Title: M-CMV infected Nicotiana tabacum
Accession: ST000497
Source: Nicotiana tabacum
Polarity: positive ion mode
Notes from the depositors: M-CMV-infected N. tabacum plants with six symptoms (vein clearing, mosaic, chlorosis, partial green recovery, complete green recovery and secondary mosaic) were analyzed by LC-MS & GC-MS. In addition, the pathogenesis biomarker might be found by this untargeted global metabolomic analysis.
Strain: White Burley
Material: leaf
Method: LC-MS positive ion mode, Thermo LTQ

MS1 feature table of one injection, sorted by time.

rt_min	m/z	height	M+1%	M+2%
5.14	343.4	2.0e5	-	-
5.14	652.2	1.6e5	48	17
5.14	751.8	1.3e5	-	-
5.14	657.6	1.2e5	-	-
5.14	234.1	9.8e4	-	-
5.14	673.5	8.6e4	37	-
5.14	330.3	8.3e4	-	-
5.15	95.4	1.6e5	-	-
5.16	612.3	1.9e5	31	-
5.16	257.2	8.0e4	-	-
5.16	617.5	8.0e4	38	17
5.16	640.2	1.7e6	28	7
5.16	645.5	1.1e6	35	9
5.16	713.1	7.7e4	22	-
5.17	275.2	8.5e4	-	-
5.18	328.2	3.4e5	21	-
5.18	333.4	1.4e5	-	-
5.19	287.3	1.3e5	-	-
5.19	305.2	1.1e5	-	-
5.20	682.1	1.6e5	34	18
5.20	464.3	1.1e5	-	-
5.20	294.3	9.1e4	-	-
5.20	244.1	3.9e5	16	6
5.20	687.4	3.2e5	38	14
5.20	682.3	1.3e5	42	22
5.20	326.1	9.1e4	-	-
5.20	249.3	9.0e4	23	-
5.20	310.3	7.9e4	-	-
5.20	468.7	7.8e4	-	-
5.22	980.8	2.2e5	-	-
5.22	299.3	8.6e4	33	-
5.23	654.2	1.8e6	32	8
5.23	659.4	1.3e6	32	10
5.23	591.5	1.6e5	45	-
5.23	653.6	3.4e5	-	-
5.23	727.1	1.0e5	33	-
5.24	324.5	6.6e6	24	4
5.24	95.8	3.5e5	-	-
5.24	343.3	8.6e4	-	-
5.24	346.4	8.5e5	23	6
